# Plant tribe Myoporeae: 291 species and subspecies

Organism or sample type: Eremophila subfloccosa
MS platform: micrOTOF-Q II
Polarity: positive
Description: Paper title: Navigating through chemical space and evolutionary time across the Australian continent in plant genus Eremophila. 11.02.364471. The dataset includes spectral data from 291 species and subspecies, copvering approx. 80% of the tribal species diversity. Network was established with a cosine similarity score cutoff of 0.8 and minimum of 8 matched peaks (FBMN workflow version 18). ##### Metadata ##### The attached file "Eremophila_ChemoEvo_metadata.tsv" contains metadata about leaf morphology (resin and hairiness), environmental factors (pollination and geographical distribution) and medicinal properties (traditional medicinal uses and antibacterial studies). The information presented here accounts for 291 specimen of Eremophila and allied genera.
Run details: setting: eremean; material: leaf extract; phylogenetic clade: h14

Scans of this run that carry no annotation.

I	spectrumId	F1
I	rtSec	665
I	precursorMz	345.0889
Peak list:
284.0692: 49
285.0713: 8
312.0674: 96
313.0656: 19
313.1287: 6
315.0502: 5
330.0740: 100
331.0772: 29
332.1046: 6
$$$$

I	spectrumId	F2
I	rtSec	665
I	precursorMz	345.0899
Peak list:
151.0468: 4
284.0688: 40
285.0731: 9
312.0644: 100
313.0649: 23
314.0684: 5
315.0565: 4
330.0746: 93
331.0785: 17
$$$$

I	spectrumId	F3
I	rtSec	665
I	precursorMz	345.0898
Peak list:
284.0682: 36
285.0737: 5
312.0634: 100
313.0648: 21
315.0552: 4
329.0677: 5
330.0740: 100
331.0767: 19
$$$$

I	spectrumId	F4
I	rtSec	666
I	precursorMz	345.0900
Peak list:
284.0688: 43
285.0694: 5
312.0641: 100
313.0665: 21
329.0686: 5
330.0743: 99
331.0760: 17
$$$$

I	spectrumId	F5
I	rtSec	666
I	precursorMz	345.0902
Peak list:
284.0688: 44
285.0753: 7
312.0635: 100
313.0660: 16
315.0508: 4
329.0657: 4
330.0736: 93
331.0761: 18
$$$$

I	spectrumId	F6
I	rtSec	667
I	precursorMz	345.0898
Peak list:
284.0679: 36
285.0748: 5
312.0634: 95
313.0676: 20
315.0500: 5
330.0735: 100
331.0789: 15
$$$$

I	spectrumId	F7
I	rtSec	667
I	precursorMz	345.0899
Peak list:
284.0681: 40
285.0704: 7
312.0627: 90
313.0663: 15
315.0480: 5
330.0738: 100
331.0792: 18
$$$$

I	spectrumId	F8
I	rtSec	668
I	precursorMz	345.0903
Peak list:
284.0687: 40
285.0760: 7
312.0642: 97
313.0674: 17
315.0529: 5
330.0744: 100
331.0771: 18
$$$$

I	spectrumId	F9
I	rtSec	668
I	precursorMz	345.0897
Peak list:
284.0691: 40
285.0707: 6
312.0636: 100
313.0687: 17
330.0745: 99
331.0782: 17
$$$$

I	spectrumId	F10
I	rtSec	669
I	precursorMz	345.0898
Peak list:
284.0694: 41
285.0726: 6
312.0640: 99
313.0683: 18
330.0745: 100
331.0787: 17
$$$$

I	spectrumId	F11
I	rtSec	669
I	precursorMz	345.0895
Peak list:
284.0700: 37
285.0719: 5
312.0639: 100
313.0672: 17
330.0746: 100
331.0764: 16
$$$$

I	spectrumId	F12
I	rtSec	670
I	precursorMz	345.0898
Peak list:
284.0692: 38
285.0738: 6
312.0643: 91
313.0658: 17
330.0749: 100
331.0771: 19
$$$$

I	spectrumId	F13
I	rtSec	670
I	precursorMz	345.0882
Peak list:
284.0681: 36
285.0723: 7
312.0633: 99
313.0674: 18
315.0484: 5
330.0738: 100
331.0781: 18
$$$$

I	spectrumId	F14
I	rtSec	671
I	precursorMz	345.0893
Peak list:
284.0695: 36
285.0737: 5
312.0637: 95
313.0675: 16
330.0740: 100
331.0783: 17
$$$$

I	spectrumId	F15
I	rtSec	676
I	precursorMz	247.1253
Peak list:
159.0789: 16
161.0639: 13
168.0938: 29
169.0999: 100
170.1040: 17
171.0813: 89
172.0831: 13
179.0728: 11
183.1162: 42
187.1155: 17
189.0906: 10
193.1094: 14
196.0980: 15
211.1126: 61
$$$$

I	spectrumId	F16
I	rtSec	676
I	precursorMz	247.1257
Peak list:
154.0786: 10
161.0604: 9
168.0943: 8
169.1030: 100
170.1087: 13
171.0819: 73
172.0845: 15
183.1177: 52
184.1181: 11
187.1104: 23
189.0902: 11
193.1022: 14
196.0893: 22
211.1109: 58
$$$$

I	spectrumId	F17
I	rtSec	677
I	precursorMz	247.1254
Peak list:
145.1023: 9
159.0808: 11
168.1017: 8
169.1022: 88
170.1062: 15
171.0824: 100
172.0833: 12
183.1163: 40
187.1118: 22
189.0898: 12
193.1000: 8
196.0893: 12
211.1122: 56
212.1201: 18
$$$$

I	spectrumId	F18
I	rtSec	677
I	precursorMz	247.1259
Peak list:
154.0802: 8
159.0816: 9
161.0594: 18
168.0900: 14
169.1015: 99
170.1043: 14
171.0812: 100
172.0825: 10
183.1176: 40
187.1109: 15
193.1034: 12
196.0940: 7
211.1131: 61
212.1176: 13
$$$$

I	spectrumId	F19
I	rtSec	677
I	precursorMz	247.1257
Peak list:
145.0990: 6
159.0827: 9
161.0606: 12
168.0972: 15
169.1017: 88
170.1072: 10
171.0802: 100
172.0811: 8
183.1171: 35
187.1113: 21
189.0907: 16
196.0869: 15
211.1164: 35
212.1157: 12
$$$$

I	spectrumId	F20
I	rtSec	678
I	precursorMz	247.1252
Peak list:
155.0855: 13
159.0793: 12
168.0936: 11
169.1007: 91
170.1069: 15
171.0820: 100
172.0867: 14
181.0659: 10
183.1176: 49
187.1112: 28
189.0925: 13
196.0892: 12
211.1098: 61
229.1269: 10
$$$$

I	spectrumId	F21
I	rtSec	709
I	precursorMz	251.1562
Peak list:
91.0528: 9
105.0718: 20
119.0853: 16
131.0862: 13
145.1032: 15
147.1175: 100
148.1165: 11
157.1017: 14
158.1125: 11
159.1156: 11
175.1122: 41
191.1426: 10
197.1309: 12
205.1610: 15
$$$$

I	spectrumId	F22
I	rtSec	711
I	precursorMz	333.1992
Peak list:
81.0662: 6
107.0870: 6
175.0779: 7
197.1026: 5
201.0850: 5
216.1136: 10
229.1213: 100
229.2103: 5
230.1244: 15
241.1289: 9
243.1435: 6
297.1756: 7
315.1953: 26
315.2456: 6
$$$$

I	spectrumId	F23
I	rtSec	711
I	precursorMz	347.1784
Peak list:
93.0701: 13
125.0611: 8
173.0963: 13
175.0738: 7
191.1126: 18
205.0786: 7
207.0959: 6
215.1233: 9
216.1106: 6
229.1244: 100
230.1263: 20
255.1389: 13
273.1590: 7
329.1718: 9
$$$$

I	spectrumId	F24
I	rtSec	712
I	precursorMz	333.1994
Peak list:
81.0788: 4
85.0635: 4
137.0607: 5
173.0941: 5
191.1089: 5
215.1083: 11
216.1128: 6
229.1232: 100
230.1224: 15
231.1311: 10
241.1223: 8
255.1401: 5
297.1850: 5
315.2022: 14
$$$$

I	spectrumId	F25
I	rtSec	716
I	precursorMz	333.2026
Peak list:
173.0941: 8
189.0874: 4
215.1124: 10
216.1137: 9
217.1293: 6
229.1234: 100
230.1204: 12
231.1356: 6
241.1262: 11
255.1417: 8
297.1902: 4
298.1994: 5
315.1936: 13
316.1965: 4
$$$$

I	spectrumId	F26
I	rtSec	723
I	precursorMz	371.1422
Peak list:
67.0533: 15
95.0489: 100
96.0531: 10
203.0681: 8
231.0657: 26
244.0717: 11
245.0807: 21
257.0841: 10
279.1020: 14
293.1213: 11
311.1270: 23
321.1076: 9
339.1214: 28
340.1251: 8
$$$$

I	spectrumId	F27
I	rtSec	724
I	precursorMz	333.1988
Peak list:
211.1067: 5
213.1172: 5
215.1081: 11
216.1160: 4
229.1228: 100
230.1244: 13
231.1391: 7
241.1205: 15
242.1307: 5
243.1355: 4
297.1837: 7
315.1958: 13
$$$$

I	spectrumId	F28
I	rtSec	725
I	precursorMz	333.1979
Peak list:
81.0699: 6
151.0685: 5
197.1019: 7
199.1129: 8
215.1094: 11
229.1238: 100
230.1274: 20
241.1221: 12
242.1290: 5
255.1307: 6
297.1842: 7
315.1991: 18
316.1995: 6
333.2003: 6
$$$$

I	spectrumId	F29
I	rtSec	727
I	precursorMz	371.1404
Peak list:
67.0541: 15
95.0497: 100
96.0514: 11
231.0662: 44
243.0654: 15
244.0742: 17
245.0822: 27
265.1256: 11
279.1016: 17
283.1327: 10
293.1185: 15
311.1306: 19
339.1255: 39
340.1200: 10
$$$$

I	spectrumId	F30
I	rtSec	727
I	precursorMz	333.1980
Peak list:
67.0552: 5
69.0742: 5
81.0693: 9
87.0463: 5
161.0979: 5
189.0884: 5
197.0966: 7
215.1085: 10
217.1267: 5
229.1213: 100
230.1272: 22
241.1255: 11
297.1873: 8
315.1953: 11
$$$$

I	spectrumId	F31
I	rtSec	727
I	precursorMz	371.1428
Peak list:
67.0530: 11
95.0491: 100
227.1011: 7
231.0667: 33
243.0666: 10
244.0681: 16
245.0832: 17
279.1034: 10
283.1351: 11
293.1192: 11
311.1269: 15
321.1092: 8
339.1215: 35
371.1473: 22
$$$$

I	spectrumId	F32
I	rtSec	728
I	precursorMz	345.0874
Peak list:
229.1080: 11
284.0625: 19
301.0704: 23
313.0715: 11
327.1578: 11
329.0693: 100
330.0706: 69
$$$$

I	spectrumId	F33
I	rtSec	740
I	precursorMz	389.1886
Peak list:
177.0894: 13
185.0973: 17
191.1091: 14
211.1116: 15
212.1170: 13
217.1227: 12
229.1237: 100
230.1272: 24
255.1402: 15
265.1572: 28
283.1677: 16
285.1866: 16
313.1814: 27
329.1711: 31
$$$$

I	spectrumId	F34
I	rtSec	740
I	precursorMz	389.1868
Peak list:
95.0842: 12
171.0822: 9
199.1109: 12
211.1128: 17
217.1216: 14
229.1232: 100
230.1286: 23
256.1604: 10
265.1602: 13
283.1676: 13
285.1924: 12
313.1829: 27
329.1736: 17
331.1908: 18
$$$$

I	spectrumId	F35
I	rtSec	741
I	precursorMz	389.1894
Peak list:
95.0838: 10
185.0959: 14
189.0924: 8
201.0956: 13
203.1086: 8
211.1114: 10
229.1242: 100
230.1268: 23
255.1417: 8
265.1584: 17
283.1685: 16
313.1823: 12
329.1769: 20
331.1867: 11
$$$$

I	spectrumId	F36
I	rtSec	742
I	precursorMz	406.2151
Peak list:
191.1337: 9
203.1101: 11
211.1111: 13
217.1203: 10
229.1209: 100
230.1269: 23
238.1630: 10
255.1408: 8
265.1588: 11
283.1707: 33
293.1521: 8
311.1617: 10
313.1727: 11
329.1733: 28
$$$$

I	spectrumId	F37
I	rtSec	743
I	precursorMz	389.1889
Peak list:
95.0849: 12
171.0837: 12
185.1004: 14
197.0961: 10
211.1098: 17
212.1159: 11
217.1214: 12
229.1220: 100
230.1272: 29
237.1378: 12
265.1555: 11
283.1690: 13
311.1728: 11
329.1752: 26
$$$$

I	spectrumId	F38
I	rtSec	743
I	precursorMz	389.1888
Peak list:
95.0855: 8
171.0809: 7
185.0982: 12
189.0909: 9
201.1000: 7
209.0936: 8
209.1219: 10
211.1142: 9
217.1231: 10
229.1221: 100
230.1227: 15
265.1624: 19
283.1732: 12
329.1763: 17
$$$$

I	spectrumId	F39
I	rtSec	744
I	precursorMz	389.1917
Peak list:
95.0852: 8
185.0971: 13
209.0949: 6
211.1136: 15
212.1130: 9
217.1242: 8
223.1156: 7
229.1233: 100
230.1264: 29
255.1376: 7
265.1606: 11
283.1730: 14
284.1682: 7
329.1745: 22
$$$$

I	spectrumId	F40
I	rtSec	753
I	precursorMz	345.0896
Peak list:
229.1217: 13
273.0673: 9
284.0726: 17
284.1544: 9
285.0724: 10
301.0746: 13
312.0613: 12
315.0680: 9
316.0655: 8
329.0671: 78
330.0737: 100
331.0712: 27
$$$$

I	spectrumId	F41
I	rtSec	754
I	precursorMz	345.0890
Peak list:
255.1164: 9
284.0671: 31
301.0779: 15
312.0726: 9
315.0432: 13
329.0628: 86
330.0722: 100
331.0830: 31
$$$$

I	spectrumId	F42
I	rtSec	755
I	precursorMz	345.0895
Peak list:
284.0682: 28
301.0699: 12
315.0516: 11
329.0676: 97
330.0735: 100
331.0843: 28
332.0836: 10
$$$$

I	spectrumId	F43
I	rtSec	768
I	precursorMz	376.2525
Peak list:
209.1328: 59
210.1223: 11
218.1317: 15
219.1138: 10
292.1999: 75
293.1959: 60
294.1933: 10
302.1874: 100
303.1910: 15
358.2465: 21
$$$$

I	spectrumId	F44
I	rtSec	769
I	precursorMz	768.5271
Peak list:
376.2589: 100
377.2597: 30
378.2575: 4
393.2932: 60
394.2907: 15
395.2858: 5
$$$$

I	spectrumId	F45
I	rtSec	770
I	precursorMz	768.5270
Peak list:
376.2592: 98
377.2633: 28
393.2881: 100
394.3006: 18
$$$$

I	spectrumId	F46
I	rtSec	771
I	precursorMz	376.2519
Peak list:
125.0689: 8
126.0546: 6
209.1277: 43
218.1264: 13
275.1765: 16
292.2053: 73
293.1882: 79
294.1901: 13
302.1852: 100
303.1883: 24
358.2474: 23
$$$$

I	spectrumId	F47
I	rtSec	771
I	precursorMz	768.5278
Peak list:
376.2592: 100
377.2660: 22
393.2867: 61
394.2906: 17
395.2833: 4
$$$$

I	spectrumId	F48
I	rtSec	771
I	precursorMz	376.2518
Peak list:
126.0548: 6
209.1297: 39
218.1311: 9
275.1747: 9
292.2032: 72
293.1893: 62
294.1935: 14
302.1866: 100
303.1925: 18
358.2509: 13
$$$$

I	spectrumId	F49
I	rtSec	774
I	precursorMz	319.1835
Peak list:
69.0708: 5
119.0676: 6
133.1104: 5
187.0719: 6
201.1403: 6
217.0796: 6
219.1060: 7
231.1013: 7
257.1878: 8
301.1810: 100
302.1887: 22
302.2466: 6
$$$$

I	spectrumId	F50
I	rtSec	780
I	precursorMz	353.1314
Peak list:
135.0442: 100
151.0734: 27
201.0918: 70
203.1083: 25
231.1008: 31
252.0804: 30
261.0996: 17
282.0925: 37
283.0902: 38
289.0937: 18
304.1032: 40
305.1094: 23
308.1075: 18
320.1024: 17
$$$$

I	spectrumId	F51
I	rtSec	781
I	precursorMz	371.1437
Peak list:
135.0459: 79
136.0518: 17
149.0274: 16
151.0772: 29
201.0902: 39
231.1013: 17
267.0642: 20
282.0898: 100
283.0947: 37
295.0923: 19
304.1079: 29
305.1145: 33
323.1268: 23
335.1224: 20
$$$$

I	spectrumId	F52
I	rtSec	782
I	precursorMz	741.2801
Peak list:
135.0456: 41
173.0592: 45
189.0905: 25
201.0907: 18
203.0701: 77
219.1024: 34
231.1044: 23
233.0821: 100
234.0855: 17
249.1116: 31
323.1281: 19
335.1307: 38
353.1401: 100
354.1407: 29
$$$$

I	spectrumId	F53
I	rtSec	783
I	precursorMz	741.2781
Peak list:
135.0448: 37
173.0618: 41
189.0909: 32
201.0905: 18
203.0726: 48
219.1008: 24
231.1026: 20
233.0815: 100
234.0860: 16
249.1146: 30
323.1312: 15
335.1272: 35
353.1396: 84
354.1434: 22
$$$$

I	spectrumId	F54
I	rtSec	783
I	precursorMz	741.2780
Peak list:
135.0446: 43
151.0755: 17
173.0610: 33
189.0933: 28
201.0899: 24
203.0721: 46
219.1026: 25
231.0987: 22
233.0817: 98
249.1123: 32
323.1308: 14
335.1263: 39
353.1398: 100
354.1451: 22
$$$$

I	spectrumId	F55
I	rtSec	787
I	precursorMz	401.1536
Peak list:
135.0452: 100
136.0468: 13
157.0745: 15
161.0602: 15
173.0607: 71
181.0877: 70
185.0659: 13
203.0697: 15
219.1017: 47
220.1109: 12
231.1037: 28
233.1179: 11
334.1217: 14
353.1372: 22
$$$$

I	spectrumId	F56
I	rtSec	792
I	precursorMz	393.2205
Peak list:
95.0500: 37
119.0863: 15
133.1036: 16
175.1492: 24
191.1460: 35
201.1280: 26
209.1543: 17
219.1405: 16
237.1498: 10
251.1607: 16
297.1705: 24
298.1733: 19
376.2615: 100
377.2647: 23
$$$$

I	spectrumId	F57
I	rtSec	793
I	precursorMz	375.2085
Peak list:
67.0555: 29
83.0492: 53
95.0494: 100
95.0831: 10
113.0959: 11
173.1311: 9
191.1435: 13
199.1122: 8
201.1268: 51
202.1299: 9
292.1993: 8
293.1918: 8
297.1848: 9
315.1993: 23
$$$$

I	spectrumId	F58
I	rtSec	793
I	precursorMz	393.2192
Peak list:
95.0498: 38
119.0851: 29
133.1048: 24
173.1302: 12
175.1506: 32
191.1430: 50
201.1253: 37
209.1548: 12
219.1385: 62
251.1605: 14
297.1678: 42
298.1822: 16
376.2609: 100
377.2606: 38
$$$$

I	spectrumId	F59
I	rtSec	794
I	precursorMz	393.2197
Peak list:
95.0491: 49
119.0845: 21
133.1007: 43
173.1332: 13
175.1494: 17
191.1452: 86
201.1304: 48
219.1376: 79
220.1403: 15
237.1476: 14
255.1629: 21
297.1736: 45
376.2587: 100
377.2630: 30
$$$$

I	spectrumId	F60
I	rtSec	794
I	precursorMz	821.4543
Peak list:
113.0957: 28
201.1264: 15
255.1643: 10
297.1751: 42
309.1707: 20
309.2140: 10
315.1967: 20
323.1852: 13
333.2054: 23
357.2136: 18
375.2211: 100
376.2196: 23
393.2310: 52
394.2357: 12
$$$$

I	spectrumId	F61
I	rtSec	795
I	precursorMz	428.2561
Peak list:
95.0501: 57
113.0969: 56
175.1495: 30
191.1467: 56
201.1270: 100
203.1443: 24
219.1385: 48
237.1512: 37
255.1653: 23
269.1921: 23
297.1727: 74
315.1971: 43
333.2029: 23
375.2177: 62
$$$$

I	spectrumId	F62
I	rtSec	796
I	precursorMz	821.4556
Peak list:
113.0962: 19
175.1451: 13
201.1296: 14
231.1380: 10
297.1693: 48
309.1679: 31
315.1945: 20
333.2049: 27
357.2122: 15
375.2159: 100
376.2210: 26
393.2268: 57
394.2386: 12
411.2303: 11
$$$$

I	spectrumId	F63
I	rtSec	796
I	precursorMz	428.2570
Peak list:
95.0508: 57
113.0969: 84
119.0841: 22
175.1499: 27
191.1431: 74
201.1260: 100
203.1450: 23
219.1436: 73
231.1401: 30
237.1480: 38
297.1783: 83
315.1979: 52
333.2074: 20
375.2193: 47
$$$$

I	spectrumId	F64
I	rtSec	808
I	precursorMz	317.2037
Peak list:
107.0496: 12
121.0617: 16
133.0678: 22
133.1024: 13
143.0845: 13
147.0804: 29
159.0834: 10
161.0975: 100
162.0987: 20
177.0576: 14
187.0771: 39
191.0705: 24
205.0876: 71
206.0888: 11
$$$$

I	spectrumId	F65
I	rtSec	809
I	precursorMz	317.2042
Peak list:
107.0480: 18
121.0649: 10
133.0676: 15
143.0860: 9
146.0724: 8
147.0804: 26
159.0813: 10
161.0964: 100
162.1012: 11
173.0568: 9
187.0771: 51
191.0714: 16
205.0858: 61
206.0906: 8
$$$$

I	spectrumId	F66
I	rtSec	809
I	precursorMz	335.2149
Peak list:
133.0682: 5
135.0459: 10
147.0815: 6
161.0979: 37
162.0976: 6
165.0568: 6
187.0780: 24
189.0897: 7
191.0717: 13
205.0873: 100
206.0911: 15
219.1009: 11
$$$$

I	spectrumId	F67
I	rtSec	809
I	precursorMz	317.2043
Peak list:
107.0472: 12
121.0648: 13
133.0659: 23
133.1012: 8
147.0805: 20
159.0837: 8
161.0968: 100
162.1013: 16
173.0611: 8
177.0549: 14
187.0754: 48
191.0710: 25
205.0875: 77
206.0914: 9
$$$$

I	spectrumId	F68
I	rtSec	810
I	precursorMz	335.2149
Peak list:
133.0641: 5
135.0441: 6
147.0814: 5
161.0974: 46
162.1020: 5
165.0582: 4
177.0558: 6
187.0765: 22
191.0711: 18
205.0877: 100
206.0914: 14
219.1022: 11
$$$$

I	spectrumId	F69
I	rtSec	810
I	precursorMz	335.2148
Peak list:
133.0650: 5
161.0966: 43
162.0964: 4
165.0550: 5
177.0542: 5
187.0767: 19
189.0899: 4
191.0703: 14
205.0868: 100
206.0897: 11
219.1052: 9
$$$$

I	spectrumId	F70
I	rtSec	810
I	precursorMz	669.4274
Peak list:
205.0865: 49
206.0906: 6
219.1023: 5
317.2115: 100
318.2158: 22
335.2227: 51
336.2274: 10
$$$$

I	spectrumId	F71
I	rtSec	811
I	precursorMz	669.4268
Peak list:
205.0866: 46
206.0910: 4
317.2119: 100
318.2157: 19
335.2228: 51
336.2253: 11
$$$$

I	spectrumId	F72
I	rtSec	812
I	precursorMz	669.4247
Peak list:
205.0870: 42
206.0903: 4
317.2125: 100
318.2160: 21
335.2225: 52
336.2257: 11
$$$$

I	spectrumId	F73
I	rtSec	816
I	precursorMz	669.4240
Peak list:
205.0864: 41
317.2117: 100
318.2155: 21
335.2222: 55
336.2244: 10
$$$$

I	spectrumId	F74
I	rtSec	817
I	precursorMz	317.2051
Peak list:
107.0497: 11
121.0653: 10
133.0656: 18
133.1011: 7
146.0722: 8
147.0818: 17
159.0819: 8
161.0978: 100
162.0993: 11
177.0572: 9
187.0763: 44
191.0716: 20
205.0870: 58
206.0887: 9
$$$$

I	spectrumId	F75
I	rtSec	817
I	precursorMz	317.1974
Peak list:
107.0503: 10
121.0644: 8
133.0660: 20
147.0805: 19
161.0972: 100
162.1006: 11
165.0553: 6
173.0587: 8
177.0558: 11
187.0766: 52
188.0806: 6
191.0711: 20
205.0871: 57
206.0905: 8
$$$$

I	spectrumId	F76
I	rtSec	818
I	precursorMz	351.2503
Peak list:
81.0673: 7
107.0823: 6
133.0987: 6
161.0958: 17
165.0507: 6
177.0525: 7
187.0761: 6
189.0800: 5
191.0707: 18
192.0739: 6
205.0878: 100
206.0922: 14
219.1029: 15
317.2178: 5
$$$$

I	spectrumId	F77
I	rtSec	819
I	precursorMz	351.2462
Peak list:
79.0540: 8
91.0582: 6
119.0833: 6
147.0810: 6
161.0960: 18
185.1362: 5
187.0763: 6
191.0695: 16
191.1108: 6
205.0875: 100
206.0909: 16
219.0989: 23
259.2057: 10
317.2134: 6
$$$$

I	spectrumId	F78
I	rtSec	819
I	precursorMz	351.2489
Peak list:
79.0542: 4
105.0728: 9
133.1004: 8
147.1158: 9
161.0966: 19
161.1352: 8
165.0508: 5
187.0755: 9
191.0733: 14
205.0877: 100
206.0877: 12
219.0977: 8
233.1173: 5
259.2034: 9
$$$$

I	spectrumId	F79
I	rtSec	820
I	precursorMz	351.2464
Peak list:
79.0560: 11
93.0671: 10
105.0694: 10
119.0878: 9
131.0839: 6
133.0993: 6
147.1184: 10
161.0965: 20
191.0725: 17
205.0872: 100
206.0888: 12
219.1212: 6
259.2084: 10
317.2079: 7
$$$$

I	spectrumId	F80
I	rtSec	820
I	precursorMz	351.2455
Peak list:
79.0553: 14
105.0686: 11
107.0865: 10
108.0945: 7
119.0853: 11
133.1054: 7
147.1178: 7
161.0962: 17
187.0735: 7
191.0710: 28
205.0869: 100
206.0923: 10
219.1047: 13
259.2111: 14
$$$$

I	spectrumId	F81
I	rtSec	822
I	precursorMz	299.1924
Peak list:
105.0724: 43
106.0716: 5
141.0638: 5
147.0831: 16
147.1133: 9
159.0812: 15
173.0997: 9
175.1129: 7
189.1274: 100
190.1344: 12
201.1323: 38
202.1475: 5
225.1248: 6
243.1463: 8
$$$$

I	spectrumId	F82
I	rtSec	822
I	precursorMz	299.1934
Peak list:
105.0712: 30
147.0819: 18
159.0822: 10
161.0974: 11
162.1078: 4
173.0963: 7
175.1126: 5
189.1288: 100
190.1318: 15
199.1171: 4
201.1305: 18
215.1432: 7
225.1277: 9
243.1546: 9
$$$$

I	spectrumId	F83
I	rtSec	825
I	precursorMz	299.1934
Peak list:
105.0708: 19
147.0828: 20
158.0682: 5
159.0805: 7
161.0945: 14
173.0990: 9
175.1131: 8
187.1097: 6
189.1297: 100
190.1275: 20
201.1279: 25
217.1182: 4
225.1268: 7
243.1672: 7
$$$$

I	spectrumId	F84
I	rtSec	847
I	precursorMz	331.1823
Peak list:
133.0655: 14
145.0644: 16
147.0834: 13
159.0800: 37
161.0600: 24
161.0967: 37
175.0749: 24
175.1115: 36
187.1135: 58
189.0944: 35
201.1253: 21
203.1087: 100
204.1113: 22
215.1077: 21
$$$$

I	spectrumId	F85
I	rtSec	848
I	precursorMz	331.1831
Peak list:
109.1025: 9
133.0652: 19
159.0795: 24
161.0626: 17
161.0980: 28
175.0751: 19
175.1140: 28
187.1121: 39
189.0926: 21
201.1292: 11
203.1078: 100
204.1110: 17
215.1102: 21
229.1231: 10
$$$$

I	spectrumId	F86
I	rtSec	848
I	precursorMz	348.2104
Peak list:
147.0799: 8
159.0790: 7
162.0972: 7
175.0747: 11
175.1114: 13
187.1114: 26
189.0914: 13
191.1008: 7
203.1076: 100
204.1169: 12
215.1124: 12
229.1250: 8
257.1942: 8
313.1890: 11
$$$$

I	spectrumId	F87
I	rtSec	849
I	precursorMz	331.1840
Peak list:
133.0655: 15
145.0647: 19
147.0801: 16
159.0826: 19
161.0650: 12
161.0967: 24
175.0748: 21
175.1120: 30
187.1131: 47
189.0928: 28
201.1270: 15
203.1077: 100
204.1098: 14
215.1076: 19
$$$$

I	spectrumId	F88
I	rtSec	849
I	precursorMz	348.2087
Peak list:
109.0996: 8
147.0792: 6
159.0834: 7
161.0923: 11
175.0772: 9
175.1131: 16
187.1109: 34
189.0922: 16
201.1241: 9
203.1077: 100
204.1098: 17
215.1089: 10
257.1827: 8
313.1810: 10
$$$$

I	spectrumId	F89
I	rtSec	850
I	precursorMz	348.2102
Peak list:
109.1031: 7
159.0825: 14
161.0931: 7
173.0984: 6
175.0753: 11
175.1149: 11
187.1133: 25
189.0911: 16
203.1077: 100
204.1093: 18
215.1056: 16
257.1915: 7
313.1743: 7
331.1905: 8
$$$$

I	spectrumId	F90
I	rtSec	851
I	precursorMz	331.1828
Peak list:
145.0665: 14
159.0786: 21
161.0625: 17
161.0980: 20
173.0975: 14
175.0760: 17
175.1131: 22
187.0787: 12
187.1131: 44
189.0903: 29
201.1252: 13
203.1080: 100
215.1076: 23
229.1239: 16
$$$$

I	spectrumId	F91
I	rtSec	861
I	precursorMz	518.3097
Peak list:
86.0964: 9
104.1068: 63
131.0808: 5
184.0728: 100
186.0631: 7
258.1081: 8
321.2326: 7
500.3485: 8
501.3334: 9
$$$$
